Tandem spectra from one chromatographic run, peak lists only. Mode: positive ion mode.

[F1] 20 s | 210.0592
85.026 0.086
111.007 0.089
112.008 0.105
129.017 1.000
135.046 0.093
139.002 0.262
145.982 0.096
147.026 0.639
152.067 0.096
154.027 0.086
157.010 0.121
158.993 0.105
175.024 0.530
177.070 0.102
189.002 0.182
193.032 0.681
198.007 0.326
210.057 0.518

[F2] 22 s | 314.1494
85.028 0.047
99.042 0.314
117.031 0.061
117.053 0.695
121.064 0.681
135.064 1.000
136.075 0.058
137.079 0.051
142.998 0.054
144.100 0.139
145.048 0.088
145.105 0.115
149.062 0.099
153.044 0.042
153.079 0.039
229.063 0.040
273.138 0.060
297.122 0.054

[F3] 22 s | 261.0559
133.977 0.078
136.072 0.070
144.101 0.173
189.054 0.084
191.007 0.086
206.052 0.095
216.036 0.076
217.051 0.078
218.049 0.099
229.050 0.165
230.054 0.148
230.119 0.072
243.049 0.156
243.101 0.103
245.074 0.076
254.986 0.070
259.095 0.260
261.056 1.000

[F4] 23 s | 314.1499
99.044 0.157
101.059 0.060
117.054 0.730
121.064 1.000
122.071 0.104
135.064 0.709
144.101 0.089
149.065 0.173
150.095 0.062
151.063 0.051
152.108 0.038
175.048 0.041
197.211 0.043
198.008 0.039
217.962 0.038
240.988 0.041
269.040 0.043
272.027 0.043

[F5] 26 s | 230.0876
115.053 0.102
144.053 0.076
147.042 0.084
159.041 0.137
163.036 0.085
170.070 0.102
175.038 1.000
185.040 0.079
187.036 0.282
187.076 0.090
189.052 0.151
201.055 0.093
201.091 0.101
209.050 0.085
211.072 0.131
213.055 0.323
214.058 0.259
230.088 0.798

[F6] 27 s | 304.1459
84.046 0.147
85.030 0.152
113.059 0.152
130.048 0.179
143.035 0.179
171.958 0.136
177.054 0.174
188.090 0.321
214.024 0.163
244.060 0.239
244.109 0.152
253.024 0.163
257.077 0.141
257.134 0.136
259.032 0.207
259.071 0.342
259.099 1.000
264.911 0.163

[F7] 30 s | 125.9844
84.958 1.000
102.970 0.066
116.019 0.080
125.984 0.223

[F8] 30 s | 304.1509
101.022 0.106
154.047 0.102
163.037 0.140
167.036 0.119
171.039 0.111
177.052 0.106
182.077 0.119
185.069 0.111
189.034 0.111
203.065 0.136
205.047 0.106
207.989 0.183
254.052 0.145
258.060 0.098
259.094 1.000
260.107 0.123
261.057 0.106
297.052 0.128

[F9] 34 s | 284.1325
85.027 0.602
91.037 0.083
97.028 0.077
99.043 0.114
105.056 0.138
122.075 0.079
124.995 0.081
127.039 0.343
135.030 0.067
145.049 0.572
147.048 0.065
152.057 0.529
163.058 1.000
180.088 0.209
181.075 0.063
204.040 0.069
221.026 0.071
267.110 0.164

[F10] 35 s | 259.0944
125.078 0.031
127.041 0.028
181.071 0.035
187.039 0.025
189.054 0.118
196.084 0.027
199.093 0.027
201.060 0.025
217.047 0.107
219.008 0.028
226.063 0.035
228.076 0.025
229.051 0.067
229.937 0.027
230.051 0.068
244.072 0.111
245.092 0.038
259.094 1.000

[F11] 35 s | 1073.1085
121.063 0.211
152.105 1.000
153.110 0.109

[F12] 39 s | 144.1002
84.959 0.074
101.992 0.051
102.972 0.060
104.955 0.065
125.985 0.107
126.053 0.069
131.968 0.049
132.971 0.042
133.954 0.069
144.101 1.000

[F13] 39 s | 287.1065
83.050 0.065
151.038 0.065
175.051 0.082
177.959 0.061
187.970 0.065
193.989 0.063
200.087 0.061
203.050 0.116
229.085 0.111
243.104 0.061
244.927 0.073
246.898 0.080
262.940 0.090
263.890 0.058
264.020 0.075
274.072 0.073
285.101 0.061
287.109 1.000

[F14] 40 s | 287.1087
95.017 0.091
162.059 0.105
187.932 0.098
197.127 0.122
198.067 0.098
200.086 0.098
219.052 0.091
234.991 0.136
243.105 0.105
244.933 0.084
245.110 0.154
254.084 0.112
257.030 0.077
264.919 0.098
272.048 0.084
272.079 0.080
275.910 0.105
287.109 1.000

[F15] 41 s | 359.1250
110.059 0.200
137.059 0.077
145.051 0.065
148.010 0.069
151.040 0.117
163.070 0.091
164.079 0.062
165.023 0.058
165.056 0.097
196.093 0.067
199.109 0.085
238.107 1.000
239.107 0.115
289.050 0.073
316.951 0.060
320.870 0.065
334.965 0.060
357.108 0.069

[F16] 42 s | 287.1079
97.027 0.093
145.040 0.175
161.064 0.082
168.926 0.093
169.015 0.127
169.048 0.116
204.056 0.082
221.036 0.082
229.083 0.134
240.913 0.078
243.111 0.190
245.098 0.179
259.100 0.108
260.078 0.104
271.128 0.205
284.350 0.093
284.901 0.093
287.111 1.000

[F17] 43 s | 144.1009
84.956 0.087
97.966 0.068
106.027 0.090
121.022 0.084
125.988 0.152
132.974 0.074
133.978 0.097
136.958 0.081
144.100 1.000

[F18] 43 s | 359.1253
109.029 0.103
110.059 0.106
112.032 0.096
127.041 0.161
137.057 0.187
151.038 0.299
163.058 0.100
175.075 0.106
189.008 0.103
196.085 0.103
238.105 1.000
288.912 0.145
303.084 0.103
308.899 0.106
310.943 0.103
311.918 0.129
316.132 0.103
359.127 0.119

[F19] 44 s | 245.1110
83.963 0.072
120.064 0.076
165.067 0.070
172.034 0.047
175.042 0.055
177.053 0.115
187.009 0.057
189.051 0.172
198.953 0.051
201.051 0.057
203.067 0.070
204.971 0.062
205.002 0.088
206.044 0.057
212.079 0.051
227.158 0.051
229.082 0.248
245.112 1.000

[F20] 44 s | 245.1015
83.046 0.418
131.041 0.418
158.071 0.304
159.037 0.278
160.041 0.329
166.073 0.342
172.062 0.329
186.049 0.291
189.009 0.671
189.054 1.000
190.056 0.430
208.050 0.405
221.018 0.304
222.086 0.405
226.271 0.418
227.017 0.342
227.064 0.342
229.085 0.570

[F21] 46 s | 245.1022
122.060 0.113
131.047 0.296
150.087 0.155
155.047 0.113
156.093 0.183
161.058 0.141
176.991 0.117
184.051 0.108
184.985 0.122
186.991 0.117
187.041 0.164
188.044 0.244
189.019 0.122
189.051 0.169
197.064 0.117
223.020 0.113
229.074 0.164
245.100 1.000

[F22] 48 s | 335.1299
108.135 0.013
131.045 0.015
138.096 0.011
148.936 0.012
171.062 0.010
173.075 0.024
179.017 0.010
213.100 0.012
246.989 0.010
248.057 0.012
273.902 0.013
292.881 0.013
294.910 0.019
299.022 0.013
302.007 0.012
312.921 0.011
329.790 0.014
335.129 1.000

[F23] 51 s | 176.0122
84.963 0.806
111.043 0.945
113.943 0.723
116.979 0.639
124.997 0.555
138.952 0.584
150.011 0.861
151.040 0.667
151.932 0.667
156.955 0.778
158.062 0.778
165.010 0.584
166.970 0.806
166.992 1.000

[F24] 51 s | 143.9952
98.964 0.220
103.999 0.424
121.964 0.288
125.984 0.492
135.993 0.407
143.995 1.000

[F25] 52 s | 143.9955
84.959 1.000
102.034 0.714
117.056 0.762
119.057 0.286
122.018 0.405
134.994 0.619
143.994 0.453

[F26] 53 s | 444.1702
103.074 0.079
121.025 0.068
136.061 0.893
137.065 0.115
140.076 0.084
152.066 0.089
159.048 0.084
177.052 0.094
229.103 0.068
255.054 0.092
310.020 0.076
319.983 0.071
334.087 0.076
335.400 0.073
342.030 0.092
361.034 0.081
395.102 0.092
444.171 1.000

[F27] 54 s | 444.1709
97.027 0.078
136.061 1.000
137.040 0.116
147.062 0.145
196.010 0.081
213.039 0.087
225.003 0.093
232.978 0.078
236.108 0.171
237.030 0.110
263.133 0.081
282.117 0.244
292.092 0.087
368.060 0.093
384.052 0.093
416.958 0.084
441.471 0.096
444.171 0.702

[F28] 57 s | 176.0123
98.975 0.625
145.968 0.583
147.032 1.000
148.023 0.625
151.935 0.542
156.933 0.396
156.962 0.771
162.050 0.583
164.971 0.583

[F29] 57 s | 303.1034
113.059 0.035
140.073 0.067
164.066 0.051
182.048 0.030
182.092 0.037
186.015 0.035
189.055 0.054
199.027 0.044
215.016 0.035
229.098 0.039
244.075 0.030
259.094 0.168
277.942 0.031
281.039 0.031
287.090 0.038
290.086 0.041
301.126 0.109
303.104 1.000

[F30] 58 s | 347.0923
121.024 0.089
125.052 0.081
183.083 0.049
195.039 0.059
216.964 0.065
222.123 0.061
243.109 0.051
254.986 0.055
255.988 0.057
261.106 0.057
263.081 0.061
298.027 0.112
303.100 0.165
306.877 0.063
310.061 0.049
329.147 0.057
345.230 0.073
347.092 1.000

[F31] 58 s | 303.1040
111.117 0.047
141.051 0.039
156.068 0.068
157.083 0.049
173.087 0.043
190.029 0.043
202.091 0.047
203.055 0.045
217.017 0.045
258.018 0.039
259.093 0.196
263.111 0.052
266.120 0.070
272.901 0.042
288.063 0.068
301.122 0.549
301.285 0.052
303.104 1.000

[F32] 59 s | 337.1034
148.044 0.076
151.032 0.082
152.109 0.076
152.952 0.073
157.084 0.079
161.062 0.085
172.958 0.088
197.053 0.079
199.042 0.091
206.979 0.097
212.059 0.082
246.034 0.121
281.003 0.076
287.063 0.097
289.100 0.085
309.104 0.085
318.856 0.103
337.104 1.000

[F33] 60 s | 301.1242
103.058 0.033
119.070 0.025
176.010 0.023
180.013 0.049
185.041 0.024
192.059 0.022
199.157 0.027
202.068 0.024
203.050 0.023
232.107 0.050
235.049 0.058
243.096 0.024
250.061 0.023
259.082 0.033
266.950 0.022
277.071 0.028
285.099 0.023
301.124 1.000

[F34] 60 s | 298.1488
83.076 0.571
119.068 1.000
127.035 0.968
171.014 0.397
177.009 0.381
187.024 0.397
191.026 0.444
210.110 0.365
230.949 0.349
235.060 0.428
240.170 0.571
241.079 0.397
255.084 0.810
261.120 0.349
262.106 0.476
262.139 0.381
282.075 0.540
285.015 0.460

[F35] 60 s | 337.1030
98.975 0.069
137.970 0.082
145.049 0.061
173.074 0.074
188.070 0.072
216.054 0.095
219.013 0.079
222.842 0.077
236.993 0.074
257.982 0.077
275.105 0.074
288.070 0.064
291.092 0.092
312.927 0.074
313.012 0.061
316.863 0.077
333.986 0.072
337.100 1.000

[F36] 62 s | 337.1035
79.057 0.875
129.018 0.906
147.041 0.656
159.025 0.688
216.114 0.562
240.058 0.531
245.026 0.750
269.888 0.625
283.140 0.844
289.086 0.781
292.068 0.969
295.076 0.562
301.061 0.688
304.848 0.812
316.890 0.781
318.115 0.750
320.133 0.688
335.125 1.000

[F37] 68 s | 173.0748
84.958 0.158
119.061 0.053
125.978 0.071
127.069 1.000
128.026 0.042
134.062 0.053
136.088 0.029
143.992 0.040
150.015 0.042
150.073 0.399
151.074 0.069
153.058 0.055
165.068 0.051
166.074 0.053
166.985 0.027
173.074 0.189

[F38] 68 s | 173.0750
92.946 0.034
110.051 0.049
120.983 0.039
122.023 0.066
125.977 0.053
127.070 1.000
139.077 0.043
140.985 0.054
143.994 0.046
150.009 0.028
150.043 0.054
150.071 0.346
161.056 0.064
162.003 0.048
163.050 0.041
165.064 0.039
166.078 0.054
173.073 0.181

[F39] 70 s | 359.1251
105.034 0.182
106.043 0.080
107.048 0.063
118.968 0.063
137.058 0.139
138.058 0.067
147.045 0.166
165.057 0.098
188.989 0.059
197.096 0.057
238.105 1.000
252.982 0.068
274.023 0.061
313.029 0.078
331.040 0.068
341.026 0.067
357.109 0.059
359.125 0.139

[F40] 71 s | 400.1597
105.032 0.065
109.029 0.027
121.063 0.372
122.066 0.019
127.036 0.045
145.045 0.034
152.106 0.124
153.109 0.029
156.063 0.021
187.056 0.030
194.115 0.022
215.016 0.045
285.017 0.020
314.161 0.034
356.170 0.047
371.026 0.043
389.039 0.025
400.158 1.000

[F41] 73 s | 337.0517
86.059 0.019
105.031 0.025
110.059 0.024
204.093 0.018
214.876 0.016
234.044 0.017
255.067 0.017
259.769 0.019
268.050 0.017
280.039 0.017
286.903 0.021
301.675 0.019
315.088 0.020
319.040 0.031
319.126 0.040
325.206 0.024
335.128 0.030
337.051 1.000

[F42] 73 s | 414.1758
121.063 0.390
127.037 0.169
151.036 0.120
160.073 0.111
166.122 0.214
177.039 0.073
177.087 0.122
202.024 0.073
203.053 0.082
237.044 0.078
248.090 0.076
281.083 0.156
335.023 0.098
355.073 0.100
371.194 0.082
412.155 0.082
412.186 0.098
414.174 1.000

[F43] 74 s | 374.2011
85.027 0.063
116.930 0.050
122.067 0.050
129.048 0.050
133.089 0.071
151.041 0.064
195.094 0.076
195.122 1.000
195.943 0.053
197.144 0.063
206.111 0.055
212.165 0.051
221.040 0.066
314.885 0.056
319.939 0.074
327.155 0.081
352.997 0.068
372.169 0.192

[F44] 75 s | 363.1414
86.033 0.338
132.081 0.069
145.050 0.075
151.039 0.204
153.126 0.063
176.070 0.105
183.108 0.089
232.114 0.073
260.104 0.300
278.111 0.762
279.114 0.106
304.089 1.000
305.099 0.092
306.097 0.063
317.118 0.134
335.104 0.098
361.111 0.680
363.139 0.980

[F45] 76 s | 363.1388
86.032 0.135
115.037 0.060
137.056 0.086
147.044 0.138
151.044 0.112
159.031 0.052
178.046 0.065
182.073 0.053
208.100 0.065
231.073 0.064
237.039 0.055
259.096 0.069
260.107 0.097
265.025 0.053
277.115 0.059
278.115 0.346
304.086 0.203
361.111 1.000

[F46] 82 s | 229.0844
131.052 0.029
149.062 0.025
151.077 0.019
159.042 0.029
173.096 0.025
175.037 0.113
176.051 0.019
185.055 0.039
186.069 0.032
187.039 0.093
190.057 0.017
196.059 0.019
198.045 0.042
201.090 0.023
202.992 0.018
213.052 0.023
214.058 0.069
229.083 1.000

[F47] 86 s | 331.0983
105.033 0.811
131.047 0.058
149.057 0.126
151.110 0.095
169.045 0.052
205.083 0.083
265.165 0.061
266.067 0.052
267.000 0.060
271.040 0.060
279.054 0.214
285.011 0.122
287.111 0.057
289.124 0.052
297.060 0.387
311.107 0.076
329.087 0.060
331.098 1.000

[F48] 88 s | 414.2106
121.062 0.502
122.066 0.039
127.037 0.118
136.063 0.140
149.057 0.038
152.105 0.313
153.057 0.040
154.064 0.045
155.950 0.038
174.072 0.099
177.054 0.116
209.084 0.054
245.092 0.041
373.142 0.051
396.203 0.079
412.097 0.126
412.147 0.130
414.211 1.000

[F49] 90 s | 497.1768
138.057 0.115
147.037 0.136
150.058 0.103
160.077 0.192
162.063 0.203
177.030 0.128
178.055 0.110
184.044 0.126
186.054 0.115
204.064 0.264
249.119 0.400
262.102 0.110
290.080 0.208
314.088 0.115
494.302 0.110
495.163 0.108
495.193 0.138
497.175 1.000

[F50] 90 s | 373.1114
111.048 0.180
145.047 0.132
147.017 0.147
147.041 0.614
165.052 0.121
181.119 0.107
200.034 0.110
218.090 0.103
237.035 0.140
252.036 0.103
259.096 0.309
272.101 0.129
327.160 0.316
328.156 0.169
353.058 0.103
357.147 0.169
371.167 0.632
373.115 1.000

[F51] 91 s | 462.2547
89.057 0.120
127.040 0.053
133.084 0.202
145.027 0.043
151.041 0.029
167.075 0.029
177.054 0.088
177.111 0.127
195.123 0.038
217.104 0.030
234.120 0.038
250.714 0.031
265.148 0.075
283.173 1.000
284.176 0.106
305.155 0.031
460.221 0.050
462.259 0.326

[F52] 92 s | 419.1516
85.025 0.070
107.049 0.165
141.016 0.035
145.024 0.052
145.045 0.048
151.075 0.044
177.053 0.114
189.012 0.030
209.049 0.033
209.080 0.108
218.066 0.031
220.024 0.033
221.116 0.042
227.090 0.272
239.126 0.184
385.111 0.030
417.184 0.041
419.152 1.000

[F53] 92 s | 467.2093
141.065 0.146
167.066 0.143
177.055 0.230
202.090 0.163
220.096 0.347
242.107 0.114
286.113 0.230
287.028 0.134
301.066 0.155
304.081 0.175
314.102 0.122
335.042 0.128
434.056 0.149
443.053 0.207
464.234 0.122
465.141 0.140
465.186 0.204
467.203 1.000

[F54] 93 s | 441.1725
160.074 0.109
177.050 0.117
195.799 0.077
203.060 0.087
238.032 0.075
243.133 0.115
245.105 0.075
279.116 0.103
343.038 0.095
371.034 0.123
374.659 0.095
389.046 0.174
417.032 0.105
439.129 0.162
439.168 0.188
439.222 0.442
439.269 0.087
441.174 1.000

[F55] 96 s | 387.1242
139.071 0.016
145.027 0.101
146.031 0.035
149.057 0.021
177.053 0.619
178.057 0.046
182.083 0.018
207.136 0.032
209.082 0.019
271.035 0.021
301.132 0.041
325.116 0.017
343.135 0.161
344.134 0.023
357.045 0.017
385.115 0.018
385.152 0.028
387.124 1.000

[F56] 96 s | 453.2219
85.025 0.076
148.077 0.117
160.072 0.206
177.050 0.131
178.047 0.164
178.088 0.056
191.116 0.146
206.044 0.875
207.050 0.086
218.078 0.140
229.089 0.064
250.065 0.058
272.126 0.108
290.135 0.471
291.137 0.119
405.147 0.075
451.207 0.064
453.223 1.000

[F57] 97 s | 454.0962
106.039 0.151
127.038 0.242
135.119 0.301
145.027 0.228
145.050 0.155
158.994 0.224
160.076 0.274
161.075 0.251
177.017 0.160
206.041 1.000
206.079 0.169
207.060 0.251
211.173 0.155
272.122 0.196
369.068 0.169
423.185 0.192
452.195 0.429
454.093 0.306

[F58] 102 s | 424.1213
85.026 0.204
145.048 0.469
175.074 0.237
176.069 0.640
177.054 0.427
190.052 0.858
244.096 0.782
245.102 0.294
245.128 0.431
249.066 0.199
262.104 0.280
263.113 0.223
301.055 0.213
303.140 0.199
363.075 0.488
399.080 0.232
407.050 1.000
424.116 0.578

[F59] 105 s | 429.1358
105.034 0.148
128.069 0.135
141.085 0.117
142.083 0.199
150.075 0.293
177.055 0.593
178.056 0.168
188.092 0.443
222.109 0.516
223.107 0.150
268.182 0.109
295.116 0.249
371.166 0.111
384.170 0.155
385.156 0.155
427.115 0.155
427.192 1.000
429.134 0.998

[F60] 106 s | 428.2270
127.038 0.203
128.070 0.365
142.087 0.145
145.024 0.161
150.075 1.000
177.054 0.704
178.056 0.232
188.090 0.787
222.112 0.419
223.116 0.155
240.051 0.197
295.057 0.145
295.114 0.561
384.152 0.165
410.209 0.184
426.144 0.165
426.186 0.236
428.226 0.891

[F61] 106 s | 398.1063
127.041 0.191
132.040 0.926
134.105 0.191
145.024 0.191
150.054 0.758
152.066 0.191
177.055 1.000
192.066 0.200
194.019 0.191
222.080 0.209
231.049 0.228
237.093 0.270
249.056 0.293
313.065 0.191
337.077 0.209
361.165 0.191
370.013 0.219
396.132 0.191

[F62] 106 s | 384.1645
97.028 0.123
99.038 0.072
117.031 0.064
119.068 0.200
120.079 0.070
127.036 0.086
145.028 0.185
145.048 0.295
164.068 0.079
177.053 0.739
178.059 0.099
222.109 1.000
223.112 0.193
227.089 0.066
245.101 0.374
246.097 0.061
263.112 0.450
367.154 0.066

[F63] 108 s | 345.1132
86.094 0.035
163.083 0.030
163.108 0.078
164.957 0.037
173.081 0.078
177.054 0.031
187.013 0.029
200.073 0.051
234.090 0.031
259.115 0.041
295.101 0.030
311.075 0.044
316.120 0.046
316.928 0.030
318.778 0.032
327.016 0.031
343.137 0.078
345.115 1.000

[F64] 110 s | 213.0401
84.956 0.171
93.072 0.130
121.064 0.417
125.982 0.227
149.013 0.181
158.998 0.282
162.989 0.148
170.043 0.190
177.007 0.347
179.042 0.255
191.023 0.208
192.010 0.167
194.078 0.144
200.052 0.144
201.045 0.162
202.066 0.245
209.036 0.157
213.039 1.000

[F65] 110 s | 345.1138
95.049 0.089
121.102 0.069
163.072 0.085
163.106 0.069
177.054 0.069
183.067 0.071
196.048 0.073
201.038 0.065
224.089 0.056
244.022 0.056
293.101 0.058
305.014 0.056
321.096 0.075
334.081 0.109
335.393 0.071
341.084 0.079
343.177 0.131
345.114 1.000

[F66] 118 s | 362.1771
112.020 0.075
149.060 0.158
150.088 0.204
153.052 0.197
159.112 0.156
161.100 0.092
163.058 0.072
205.117 0.118
223.107 0.077
223.126 0.103
224.133 0.077
226.091 0.079
244.033 0.070
268.116 0.096
292.969 0.075
344.147 1.000
345.157 0.246
360.183 0.081

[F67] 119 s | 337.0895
105.037 0.054
116.980 0.058
127.034 0.053
156.050 0.061
212.914 0.053
241.125 0.051
242.034 0.061
244.065 0.081
249.067 0.053
260.044 0.063
274.065 0.081
295.097 0.054
298.041 0.063
304.683 0.084
308.021 0.060
317.057 0.088
335.139 0.053
337.090 1.000

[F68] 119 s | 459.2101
110.021 0.082
152.068 0.252
162.053 0.047
169.096 0.259
170.080 0.098
192.069 0.044
209.042 0.070
272.100 0.089
287.037 0.071
287.070 0.067
293.076 0.085
413.169 0.061
414.181 0.048
415.191 0.045
457.116 0.054
457.169 0.398
457.247 0.124
459.209 1.000

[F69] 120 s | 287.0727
91.056 0.125
127.036 0.117
153.087 0.106
166.158 0.114
173.033 0.133
175.026 0.102
177.000 0.106
234.258 0.148
244.067 0.125
254.299 0.129
255.107 0.106
265.062 0.178
266.097 0.205
274.065 0.110
274.105 0.136
276.102 0.167
277.075 0.121
287.074 1.000

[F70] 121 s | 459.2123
127.037 0.226
140.062 0.085
151.083 0.085
152.071 0.136
162.053 0.164
170.081 0.205
173.131 0.092
181.065 0.103
211.022 0.110
287.067 0.156
345.007 0.110
413.178 0.238
415.190 0.203
456.224 0.087
457.083 0.136
457.165 1.000
457.240 0.474
459.219 0.672

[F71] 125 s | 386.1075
109.026 0.215
120.041 1.000
121.044 0.153
127.028 0.097
134.057 0.126
138.054 0.659
187.107 0.094
207.057 0.118
213.104 0.097
223.133 0.106
228.070 0.168
231.044 0.100
236.108 0.124
282.092 0.100
323.048 0.129
368.095 0.200
384.137 0.141
386.105 0.438

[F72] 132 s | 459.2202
85.027 0.268
95.087 0.184
121.097 0.163
175.148 0.816
185.027 0.163
189.123 0.176
193.125 0.418
193.156 1.000
195.131 0.293
203.054 0.201
211.134 0.192
211.167 0.527
263.075 0.289
301.062 0.205
415.189 0.465
448.667 0.301
457.167 0.548
457.234 0.686

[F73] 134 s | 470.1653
85.028 0.031
121.099 0.027
127.039 0.062
145.027 0.090
149.094 0.039
163.055 0.025
163.112 0.028
165.093 0.027
177.054 0.580
178.060 0.053
207.133 0.035
222.111 1.000
223.046 0.050
223.082 0.029
223.113 0.161
224.115 0.033
249.050 0.046
467.143 0.027

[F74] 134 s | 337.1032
85.026 0.117
91.052 0.362
109.029 0.098
127.017 0.127
127.038 0.441
141.103 0.095
177.060 0.238
202.910 0.127
211.049 0.098
230.024 0.092
243.109 0.149
244.883 0.117
262.080 0.102
263.087 0.098
272.078 0.092
285.159 0.105
335.114 0.121
337.103 1.000

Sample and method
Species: Citrus sinensis
Mass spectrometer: maXis 4G
Preparation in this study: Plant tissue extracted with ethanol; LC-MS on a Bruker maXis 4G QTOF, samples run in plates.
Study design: Citrus trees in groves affected by huanglongbing (HLB, citrus greening) were sampled for leaves, roots and budwood, and extracted with ethanol for untargeted metabolomics. The design compares tissues and disease ratings across rootstocks, scions and groves.
Genotype: rootstock: Sour Orange
Material: Leaf
Health: Sick
Strain: Parson Brown
Hlb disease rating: 3.5
Project: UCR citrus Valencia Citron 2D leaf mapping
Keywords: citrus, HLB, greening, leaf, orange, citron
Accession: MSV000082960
